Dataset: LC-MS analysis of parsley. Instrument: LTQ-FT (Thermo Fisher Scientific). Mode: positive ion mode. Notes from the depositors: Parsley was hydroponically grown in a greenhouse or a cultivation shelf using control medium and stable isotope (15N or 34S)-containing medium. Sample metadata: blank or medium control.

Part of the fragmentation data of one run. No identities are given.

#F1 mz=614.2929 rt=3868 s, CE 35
• 272.1118|12
• 322.1441|14
• 451.4361|12
• 455.3083|16
• 533.6315|14
• 539.8826|13
• 568.4608|21
• 572.7651|12
• 581.8569|17
• 582.9248|12
• 586.2066|17
• 595.2712|31
• 596.4276|100
• 601.9174|19

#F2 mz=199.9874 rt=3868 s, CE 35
• 82.9544|1
• 97.9949|2
• 108.0756|1
• 158.8792|100
• 182.0855|1

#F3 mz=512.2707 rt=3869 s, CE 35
• 258.1506|41
• 327.3386|47
• 401.9690|74
• 413.5064|45
• 438.2346|64
• 447.4801|38
• 476.4280|100
• 480.3546|54
• 483.8976|39
• 485.2968|77
• 489.1155|85
• 493.5621|57
• 494.4583|95
• 495.2322|91

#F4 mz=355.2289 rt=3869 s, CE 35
• 137.0797|5
• 173.0646|2
• 223.1170|2
• 243.1609|2
• 267.1633|3
• 309.3255|2
• 311.3742|2
• 313.1986|3
• 313.8419|32
• 314.8865|2
• 319.2915|5
• 326.2824|14
• 331.3930|6
• 337.2702|100

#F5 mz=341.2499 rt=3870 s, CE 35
• 109.0155|2
• 121.0980|5
• 135.1110|4
• 146.9982|2
• 149.1720|1
• 161.1364|2
• 169.2023|2
• 173.0901|1
• 175.1329|2
• 217.1098|3
• 245.1752|2
• 312.7480|2
• 322.1168|2
• 323.2571|100

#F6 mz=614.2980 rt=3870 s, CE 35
• 239.1076|7
• 295.2880|12
• 329.0604|9
• 436.9094|8
• 483.3649|7
• 507.2687|13
• 533.2603|6
• 552.7764|8
• 563.9421|21
• 567.5081|9
• 568.5794|17
• 573.0573|9
• 596.5145|100
• 597.3745|12

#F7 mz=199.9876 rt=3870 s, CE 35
• 83.0623|1
• 84.0006|1
• 95.1066|2
• 98.0943|2
• 108.0681|1
• 121.1181|1
• 158.9185|100

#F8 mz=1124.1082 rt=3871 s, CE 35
• 696.3729|29
• 741.9024|14
• 805.2062|17
• 890.3628|64
• 892.3318|71
• 900.7354|100
• 991.9739|61
• 996.4523|68
• 1042.7665|21
• 1077.9414|27
• 1102.2910|43
• 1105.1610|51
• 1106.6490|49

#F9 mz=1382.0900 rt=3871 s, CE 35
• 1321.7161|15
• 1357.6284|100

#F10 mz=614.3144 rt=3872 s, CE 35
• 400.8506|14
• 486.1263|14
• 501.8469|10
• 517.9078|10
• 533.5538|22
• 558.1110|14
• 561.0551|12
• 568.2750|11
• 572.8325|12
• 578.1696|14
• 593.7520|11
• 594.6317|11
• 595.9202|100
• 604.9014|19

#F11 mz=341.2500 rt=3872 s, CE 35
• 106.9966|2
• 108.9831|2
• 120.9424|2
• 123.1175|1
• 134.9941|3
• 147.0112|3
• 149.0326|2
• 160.9882|1
• 189.0942|2
• 231.0990|2
• 299.1781|2
• 300.0689|2
• 305.3474|4
• 323.2428|100

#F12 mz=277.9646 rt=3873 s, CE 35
• 95.0780|7
• 161.0021|8
• 164.8371|8
• 213.0371|8
• 217.1454|10
• 231.0927|20
• 232.1423|8
• 235.0672|100
• 236.0983|27
• 236.8665|60
• 247.2688|6
• 249.9079|8
• 259.2064|32
• 260.1874|16

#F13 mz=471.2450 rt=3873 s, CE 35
• 217.9485|93
• 220.0384|12
• 247.8647|15
• 384.2082|10
• 425.3690|16
• 426.8251|10
• 429.1318|34
• 430.0485|100
• 434.2736|16
• 447.0815|36
• 447.8556|52
• 452.7818|52
• 453.4864|11
• 463.0531|11

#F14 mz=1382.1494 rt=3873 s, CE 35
• 1241.2019|32
• 1365.0883|100

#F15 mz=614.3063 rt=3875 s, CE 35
• 192.8828|12
• 369.2433|19
• 381.2119|15
• 471.5565|36
• 493.2219|21
• 533.3669|17
• 534.3008|40
• 555.0885|24
• 564.9199|16
• 566.1462|25
• 572.7443|25
• 589.1530|13
• 595.8566|100
• 596.5300|71

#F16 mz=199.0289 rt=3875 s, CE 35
• 68.9357|21
• 80.9268|22
• 83.0751|37
• 86.0605|10
• 93.0788|16
• 95.0812|19
• 96.8693|36
• 100.0570|9
• 107.0484|26
• 111.1263|19
• 114.0861|12
• 121.0480|17
• 128.1445|17
• 157.8783|100

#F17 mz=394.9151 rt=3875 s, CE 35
• 163.1632|2
• 178.0231|2
• 219.1987|2
• 249.0266|2
• 271.2561|2
• 325.2853|2
• 348.3489|2
• 349.3033|4
• 352.3089|3
• 359.1756|4
• 376.3315|24
• 377.3719|100
• 385.9344|2
• 388.6841|3

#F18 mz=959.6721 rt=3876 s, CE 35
• 371.2804|74
• 717.1131|57
• 725.5005|50
• 823.2904|65
• 859.5374|69
• 906.8653|37
• 912.9929|68
• 915.6070|95
• 937.1289|100
• 941.3911|77

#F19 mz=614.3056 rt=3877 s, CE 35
• 251.1282|31
• 351.3838|29
• 441.3104|38
• 459.0321|30
• 515.3681|45
• 533.6522|42
• 541.0901|83
• 565.3541|67
• 568.4277|40
• 569.1177|73
• 572.8611|49
• 578.2886|93
• 595.8491|100
• 596.6161|33

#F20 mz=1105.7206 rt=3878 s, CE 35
• 1008.7614|20
• 1071.3350|74
• 1086.9874|100
• 1087.7847|46
• 1088.6581|28

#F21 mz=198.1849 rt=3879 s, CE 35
• 69.0274|48
• 80.9366|57
• 83.0628|100
• 92.9929|49
• 95.0193|59
• 97.0326|88
• 100.0648|35
• 106.9389|60
• 110.9067|31
• 113.9453|29
• 121.1110|46
• 125.1173|25
• 156.9975|22
• 180.0977|25

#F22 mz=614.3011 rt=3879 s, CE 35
• 309.3552|48
• 339.1257|28
• 401.2043|24
• 456.0855|22
• 484.3423|22
• 533.3810|50
• 541.4498|31
• 568.0466|56
• 570.8525|35
• 572.8099|56
• 578.5890|43
• 585.9518|33
• 591.0279|36
• 596.2030|100

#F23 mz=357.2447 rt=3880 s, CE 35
• 139.1472|2
• 213.2427|2
• 219.1342|2
• 245.1326|3
• 263.2262|3
• 283.3397|1
• 297.2253|1
• 311.1565|2
• 315.2470|2
• 316.0057|4
• 321.2192|9
• 325.3291|1
• 339.1414|100
• 340.0131|1

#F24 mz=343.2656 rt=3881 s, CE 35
• 255.2820|1
• 301.7521|1
• 307.3699|4
• 325.3115|100

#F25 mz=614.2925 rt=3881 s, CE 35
• 292.2277|40
• 441.6695|70
• 456.3713|31
• 518.2722|67
• 525.7472|37
• 533.4401|55
• 560.3572|45
• 568.3954|31
• 572.7823|35
• 578.1357|46
• 588.8607|36
• 595.9276|100
• 596.7957|62
• 605.1038|74

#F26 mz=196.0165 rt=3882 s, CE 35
• 135.1613|17
• 137.0711|14
• 138.0672|100
• 139.0708|9
• 151.0443|9
• 151.9754|10
• 153.0628|4
• 154.8974|93
• 162.8365|4
• 167.9836|3
• 172.8717|5
• 177.0984|57
• 178.1058|19
• 184.1273|14

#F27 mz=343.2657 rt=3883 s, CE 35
• 151.1352|1
• 240.2835|1
• 247.1606|2
• 301.3349|2
• 307.3773|3
• 315.3654|2
• 325.3023|100
• 326.0901|1

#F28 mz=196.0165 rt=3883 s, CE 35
• 109.9923|7
• 120.9376|4
• 135.0574|14
• 137.1190|16
• 138.0866|89
• 139.0760|17
• 150.0853|3
• 151.0951|5
• 151.9911|8
• 154.8340|100
• 163.1086|5
• 177.0556|50
• 178.0469|15
• 186.9573|7

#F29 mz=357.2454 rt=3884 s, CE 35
• 139.1029|4
• 147.0706|2
• 163.0268|1
• 199.0366|1
• 245.1832|3
• 255.2961|2
• 263.1587|2
• 283.1599|2
• 296.9233|3
• 315.3353|2
• 315.9399|6
• 321.2935|11
• 339.2899|100
• 341.2690|2

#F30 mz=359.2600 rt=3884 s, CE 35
• 165.0347|2
• 187.0004|2
• 202.2312|6
• 245.2561|2
• 251.2030|6
• 293.1511|2
• 296.2160|2
• 305.3057|2
• 313.1174|3
• 318.0885|5
• 319.2403|2
• 323.0860|15
• 341.3393|100
• 349.9843|2

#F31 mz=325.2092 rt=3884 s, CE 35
• 169.0414|1
• 212.1255|3
• 213.1972|2
• 268.1482|63
• 269.2814|100
• 289.3132|1
• 297.2416|1
• 307.2814|16

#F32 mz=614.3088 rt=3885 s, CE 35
• 465.0802|31
• 490.7346|26
• 491.9605|33
• 507.1230|22
• 516.5038|31
• 527.2896|14
• 533.3452|90
• 539.8218|19
• 540.5213|16
• 555.9024|52
• 567.9419|32
• 573.0660|60
• 582.1852|27
• 595.4818|100

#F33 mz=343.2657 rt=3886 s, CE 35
• 109.1210|1
• 173.1170|1
• 269.2757|1
• 314.3173|4
• 325.3946|100

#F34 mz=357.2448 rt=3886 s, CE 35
• 121.0456|1
• 139.0125|6
• 171.1940|1
• 179.2191|1
• 198.9867|1
• 202.1123|2
• 245.2990|4
• 263.1557|3
• 269.2063|1
• 297.1986|4
• 311.0782|1
• 315.7415|9
• 321.3572|7
• 339.3204|100

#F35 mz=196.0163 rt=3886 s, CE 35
• 121.0258|9
• 134.0404|4
• 134.9602|9
• 136.9709|11
• 138.0358|100
• 139.0577|21
• 149.0939|7
• 151.9883|9
• 154.9707|98
• 167.9864|4
• 172.8418|4
• 177.0451|40
• 178.0211|23
• 183.9590|12

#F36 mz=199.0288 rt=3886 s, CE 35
• 69.0661|27
• 80.9109|28
• 83.0409|46
• 93.0353|24
• 94.9845|26
• 96.9435|54
• 99.9928|19
• 107.0733|33
• 110.9799|21
• 114.0699|16
• 121.0920|26
• 128.1297|15
• 157.9448|100
• 181.1202|13

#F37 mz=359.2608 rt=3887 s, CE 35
• 255.1207|2
• 265.2811|4
• 267.0796|2
• 285.2479|2
• 299.2774|2
• 313.2902|5
• 314.7308|2
• 317.9583|3
• 323.2300|17
• 335.8260|2
• 339.3321|3
• 341.3892|100
• 342.6828|4
• 344.1606|2

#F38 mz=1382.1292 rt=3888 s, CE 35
• 1228.0247|21
• 1347.6652|100

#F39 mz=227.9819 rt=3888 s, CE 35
• 128.1299|1
• 143.0392|1
• 153.0000|1
• 156.1406|1
• 165.9163|1
• 169.0810|2
• 186.9706|100
• 199.1416|2
• 207.2262|5
• 211.9019|1

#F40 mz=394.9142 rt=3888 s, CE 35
• 130.9170|2
• 141.0337|2
• 239.1421|3
• 247.1910|2
• 269.1829|2
• 288.2744|3
• 337.2568|5
• 340.9340|2
• 349.2767|3
• 350.0052|4
• 353.0327|3
• 359.3319|2
• 366.4264|5
• 377.2652|100

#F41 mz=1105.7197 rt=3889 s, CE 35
• 1006.4404|88
• 1082.8206|63
• 1087.1367|100

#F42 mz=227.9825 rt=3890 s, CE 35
• 94.9457|4
• 144.1724|2
• 168.1436|2
• 186.9255|100
• 207.1355|2
• 208.9406|3
• 210.2316|6
• 217.2136|1

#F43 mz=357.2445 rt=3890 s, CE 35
• 197.0108|2
• 265.1407|4
• 298.2863|2
• 299.1438|2
• 305.0895|2
• 314.7815|7
• 315.9913|2
• 317.2772|4
• 318.0378|3
• 323.2633|19
• 330.1850|3
• 341.2747|100
• 346.9290|2
• 350.7970|2

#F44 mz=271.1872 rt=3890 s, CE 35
• 95.1124|2
• 111.0886|2
• 122.8524|3
• 129.0273|4
• 157.1338|3
• 165.1537|4
• 174.9601|2
• 193.1421|5
• 211.1557|4
• 225.0431|2
• 230.1080|6
• 235.2085|2
• 243.1748|4
• 253.1992|100

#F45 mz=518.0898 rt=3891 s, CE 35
• 237.9644|27
• 332.0837|50
• 386.0089|41
• 392.2053|29
• 394.4380|36
• 420.9038|33
• 457.0333|40
• 472.3975|28
• 473.9878|45
• 476.5701|30
• 499.3887|29
• 500.1854|100
• 501.5168|26
• 506.3096|64

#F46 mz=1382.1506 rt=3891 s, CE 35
• 1234.2291|47
• 1317.5134|26
• 1353.9514|100

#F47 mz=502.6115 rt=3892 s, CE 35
• 245.1362|16
• 304.9723|9
• 365.2413|9
• 383.2591|9
• 415.2260|15
• 428.3341|17
• 443.0218|11
• 456.4043|22
• 470.8394|16
• 475.0938|18
• 484.2623|100
• 485.5289|14
• 493.6891|57
• 500.7194|14

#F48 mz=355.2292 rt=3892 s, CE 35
• 151.0623|4
• 187.0552|5
• 241.1892|10
• 243.2273|14
• 260.9458|7
• 267.0894|9
• 295.2360|5
• 313.7827|68
• 319.3755|9
• 326.3949|29
• 327.3679|4
• 330.6529|3
• 336.7402|100
• 346.0347|5

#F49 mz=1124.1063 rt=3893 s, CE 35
• 778.2365|100
• 879.4144|16
• 891.0507|23
• 892.2600|99
• 991.3220|44
• 992.0258|71
• 997.4646|54
• 1087.6178|16
• 1106.0146|100

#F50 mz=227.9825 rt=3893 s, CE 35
• 156.1726|1
• 158.0300|1
• 169.1355|1
• 186.9689|100
• 204.1209|1
• 207.1131|2
• 210.0948|3
• 218.8704|2

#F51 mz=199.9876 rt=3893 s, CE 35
• 69.9917|1
• 82.9778|1
• 94.0401|2
• 96.9165|1
• 98.0352|1
• 108.0329|1
• 111.0948|1
• 158.8551|100
• 179.0225|1
• 181.1634|1
• 181.9760|2

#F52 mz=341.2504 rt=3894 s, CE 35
• 109.0570|2
• 121.0968|2
• 123.0138|2
• 147.0461|3
• 149.0852|2
• 163.1886|1
• 217.2126|2
• 231.1606|2
• 247.2690|8
• 284.2210|2
• 295.0602|1
• 299.2575|2
• 305.3199|3
• 323.2283|100

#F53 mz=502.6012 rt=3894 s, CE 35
• 386.2097|11
• 403.3734|20
• 429.5085|12
• 435.3593|15
• 456.0192|24
• 457.0721|23
• 458.8042|13
• 460.7013|41
• 473.4986|14
• 474.2556|23
• 484.1588|100
• 485.1384|42
• 485.7799|22
• 493.3777|18

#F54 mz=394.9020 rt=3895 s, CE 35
• 169.1556|1
• 223.1103|4
• 239.1190|1
• 272.8230|1
• 282.1461|2
• 296.9257|3
• 319.2204|1
• 320.3012|2
• 323.2563|2
• 348.1855|2
• 350.7343|2
• 353.9388|1
• 376.4151|24
• 377.2621|100

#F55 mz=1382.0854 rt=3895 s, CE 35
• 1297.9456|37
• 1329.1869|96
• 1345.4374|100
• 1353.4094|17

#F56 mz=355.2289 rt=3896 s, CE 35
• 159.1124|1
• 175.2223|2
• 227.1086|2
• 239.2555|2
• 243.1842|2
• 267.0499|3
• 278.9907|1
• 281.0648|1
• 313.8385|26
• 319.1583|5
• 331.3014|2
• 331.9500|2
• 337.2792|100
• 347.0721|1

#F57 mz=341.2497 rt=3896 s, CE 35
• 109.0581|2
• 121.1074|3
• 123.1326|1
• 135.0432|3
• 146.9653|1
• 149.1615|2
• 169.1424|2
• 189.0858|2
• 245.1035|2
• 295.0498|1
• 305.2745|4
• 312.3419|2
• 313.2839|2
• 323.2621|100

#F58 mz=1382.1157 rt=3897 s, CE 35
• 1292.0237|82
• 1336.5986|100

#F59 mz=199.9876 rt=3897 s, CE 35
• 80.9937|1
• 96.0492|1
• 97.0461|1
• 98.0351|1
• 100.0241|1
• 108.0042|2
• 111.0824|2
• 121.0564|1
• 122.0754|1
• 158.9220|100
• 181.1944|1
• 181.9837|2

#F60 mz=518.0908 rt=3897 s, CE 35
• 185.9322|15
• 192.0766|10
• 345.9651|17
• 382.7199|29
• 453.2002|13
• 457.4458|10
• 469.8331|20
• 472.3885|10
• 474.8724|15
• 476.4023|36
• 481.1681|24
• 490.7486|14
• 499.4413|100
• 500.4286|96

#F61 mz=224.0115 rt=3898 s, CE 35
• 148.0481|2
• 152.0875|4
• 153.0918|4
• 164.9669|3
• 179.8465|2
• 182.8584|100
• 187.0340|3
• 196.1590|2
• 200.8811|8
• 205.1725|9
• 206.0426|7
• 207.0101|27
• 208.0590|17
• 215.2579|2

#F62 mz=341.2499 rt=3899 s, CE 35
• 109.0512|3
• 135.0931|3
• 147.0956|3
• 149.1128|3
• 161.0688|2
• 163.0800|2
• 189.0275|2
• 205.1315|1
• 217.0436|2
• 247.2733|3
• 299.1849|3
• 300.0150|2
• 305.3283|5
• 323.2233|100

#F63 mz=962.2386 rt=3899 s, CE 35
• 561.0635|24
• 740.2558|60
• 794.3241|93
• 812.7281|31
• 852.8347|23
• 863.4699|100
• 917.7382|37
• 920.8385|15
• 925.4949|23
• 953.4922|14

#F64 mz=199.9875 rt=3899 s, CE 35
• 83.0976|1
• 84.1025|1
• 95.9451|1
• 97.0394|1
• 98.0840|1
• 122.1464|1
• 126.1355|1
• 157.1667|1
• 158.9475|100
• 181.1183|1

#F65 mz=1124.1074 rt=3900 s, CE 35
• 881.0061|19
• 951.4227|100
• 991.1047|51
• 991.8846|44
• 1069.5491|15
• 1086.7988|19
• 1104.9221|53
• 1109.4335|32

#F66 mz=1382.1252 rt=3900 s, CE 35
• 1363.5186|100
• 1379.3425|34

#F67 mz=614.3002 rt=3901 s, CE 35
• 438.5387|11
• 452.3983|15
• 457.2588|15
• 480.2868|19
• 541.7390|12
• 553.3373|16
• 554.7919|26
• 567.6945|23
• 568.3069|11
• 576.0806|12
• 582.5717|19
• 585.6804|31
• 595.9224|100
• 596.7189|85

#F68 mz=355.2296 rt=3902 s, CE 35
• 225.0909|2
• 241.0995|2
• 242.9171|2
• 261.2377|2
• 267.1408|3
• 281.3412|2
• 309.2079|1
• 313.2645|6
• 313.8835|22
• 319.1852|7
• 327.2929|7
• 332.2153|1
• 336.3132|13
• 337.2966|100

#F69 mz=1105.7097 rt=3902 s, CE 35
• 1040.2983|32
• 1059.4937|34
• 1066.2666|12
• 1072.7725|12
• 1090.2124|22
• 1095.0525|100
• 1096.4458|85

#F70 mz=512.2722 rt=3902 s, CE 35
• 176.8380|32
• 268.2193|34
• 367.3967|46
• 390.9797|64
• 399.3608|33
• 424.2004|76
• 426.3913|40
• 464.0134|37
• 474.0740|66
• 484.8781|41
• 494.0125|100
• 494.8554|50
• 495.5095|43
• 503.0440|62

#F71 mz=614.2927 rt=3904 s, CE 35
• 278.2249|17
• 357.0083|22
• 358.4023|24
• 511.5031|15
• 527.8686|18
• 533.4724|34
• 568.5606|14
• 581.7122|26
• 590.1433|27
• 595.3029|64
• 596.5594|100
• 597.3416|26
• 602.8849|23
• 605.6650|26

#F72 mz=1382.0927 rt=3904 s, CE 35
• 1221.3770|100
• 1322.8271|57
• 1335.2427|97

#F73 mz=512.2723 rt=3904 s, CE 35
• 215.0222|16
• 299.9437|17
• 379.0822|26
• 394.6884|17
• 422.1760|19
• 451.3549|14
• 458.2587|17
• 471.0825|30
• 476.1806|19
• 482.3353|20
• 485.0218|22
• 493.5638|100
• 494.3272|95
• 509.8262|23

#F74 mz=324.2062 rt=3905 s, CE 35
• 212.1090|3
• 268.1864|100

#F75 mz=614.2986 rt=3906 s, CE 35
• 427.4166|28
• 489.3865|22
• 490.4586|24
• 524.0649|42
• 528.1223|26
• 528.7298|26
• 533.5386|61
• 553.4891|25
• 567.4594|22
• 573.2402|41
• 581.9140|39
• 590.7437|25
• 595.6562|100
• 605.2007|34

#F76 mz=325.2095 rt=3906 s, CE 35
• 109.0385|2
• 143.0183|1
• 155.0121|1
• 169.1626|1
• 185.1204|2
• 212.1603|4
• 213.2014|3
• 268.1445|77
• 269.2657|100
• 279.2258|1
• 283.9017|2
• 307.2153|15

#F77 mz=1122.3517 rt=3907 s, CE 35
• 666.2745|5
• 667.3093|8
• 678.8520|8
• 758.1441|10
• 766.9991|14
• 778.1420|40
• 790.0614|13
• 878.2065|37
• 879.1362|11
• 890.1311|49
• 990.1970|100
• 991.3420|9
• 1051.0216|5
• 1104.3931|10

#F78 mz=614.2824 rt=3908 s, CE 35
• 296.2899|14
• 354.3155|17
• 373.0484|23
• 439.6526|15
• 533.2582|54
• 551.4731|16
• 554.5670|16
• 568.1957|22
• 572.8818|15
• 591.6688|33
• 595.6095|100
• 596.6592|91
• 597.4966|14
• 605.9706|27

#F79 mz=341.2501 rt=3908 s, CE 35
• 302.0836|1
• 307.2817|3
• 325.2348|100

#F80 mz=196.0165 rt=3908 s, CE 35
• 95.0387|5
• 120.9621|2
• 133.0594|2
• 135.0497|4
• 137.0846|5
• 137.9606|60
• 139.1066|5
• 149.0760|4
• 151.9521|6
• 154.8249|100
• 161.1481|3
• 162.9845|2
• 177.0526|19
• 178.1635|15

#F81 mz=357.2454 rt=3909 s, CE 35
• 161.0160|1
• 227.1786|1
• 229.1270|2
• 245.2928|6
• 263.2568|2
• 269.2912|2
• 283.3030|2
• 315.0612|2
• 315.9232|7
• 321.3331|8
• 328.7942|1
• 333.3067|1
• 339.2610|100
• 340.3502|2

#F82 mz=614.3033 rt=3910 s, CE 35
• 266.1613|33
• 317.2568|26
• 324.0004|68
• 325.2280|45
• 397.7566|28
• 533.4272|47
• 534.6846|44
• 581.8643|46
• 584.1946|26
• 587.3185|26
• 590.1509|63
• 590.7697|47
• 595.3208|65
• 596.4951|100

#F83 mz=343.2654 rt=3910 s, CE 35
• 307.2618|4
• 325.2301|100

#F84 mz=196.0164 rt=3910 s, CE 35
• 89.0740|3
• 110.9676|3
• 133.0520|3
• 135.0759|3
• 138.0918|74
• 139.0588|14
• 151.0710|8
• 152.0540|6
• 154.9891|100
• 168.1670|3
• 176.0761|3
• 177.0634|16
• 178.1597|9
• 184.0211|12

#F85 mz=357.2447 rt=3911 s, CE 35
• 147.0856|1
• 163.0768|1
• 209.2238|2
• 227.2204|1
• 230.2255|1
• 245.2145|6
• 263.1650|2
• 269.1448|2
• 311.3031|1
• 315.1595|2
• 315.8578|3
• 321.2819|10
• 328.1603|2
• 339.3925|100

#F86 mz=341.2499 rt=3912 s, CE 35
• 145.1591|1
• 247.1191|2
• 297.2084|1
• 307.2531|4
• 325.2145|100

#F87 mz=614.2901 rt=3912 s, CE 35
• 349.4181|21
• 431.8994|21
• 522.3175|20
• 533.3373|39
• 534.9025|41
• 558.9274|22
• 567.7848|53
• 568.5273|22
• 569.9105|29
• 578.6618|20
• 595.3550|42
• 596.7730|100
• 605.0104|37
• 609.8779|25

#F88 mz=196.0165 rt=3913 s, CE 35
• 95.0596|3
• 107.0441|3
• 135.0993|8
• 137.1478|10
• 138.0865|90
• 139.0526|15
• 151.0607|5
• 152.0163|6
• 154.9690|100
• 159.0312|3
• 177.0833|32
• 178.1602|21
• 181.0314|3
• 184.1909|25

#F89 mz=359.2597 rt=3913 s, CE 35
• 170.0952|2
• 185.2402|2
• 227.2201|2
• 251.2402|5
• 276.0162|2
• 285.2795|2
• 315.0540|5
• 317.9440|5
• 323.3397|21
• 329.3547|1
• 331.3811|2
• 341.3188|100
• 349.3116|2
• 350.3316|2

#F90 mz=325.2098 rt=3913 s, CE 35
• 211.2264|1
• 212.1451|3
• 213.1615|3
• 225.1973|1
• 247.2665|4
• 268.1309|73
• 269.1711|100
• 279.2832|2
• 307.1966|13

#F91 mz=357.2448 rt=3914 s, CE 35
• 153.1617|1
• 213.2339|1
• 227.2240|1
• 245.2468|3
• 263.2951|5
• 296.2705|1
• 314.2972|1
• 315.2197|1
• 315.9654|4
• 321.2855|7
• 336.3109|2
• 339.1765|100
• 339.9131|1
• 348.7055|1
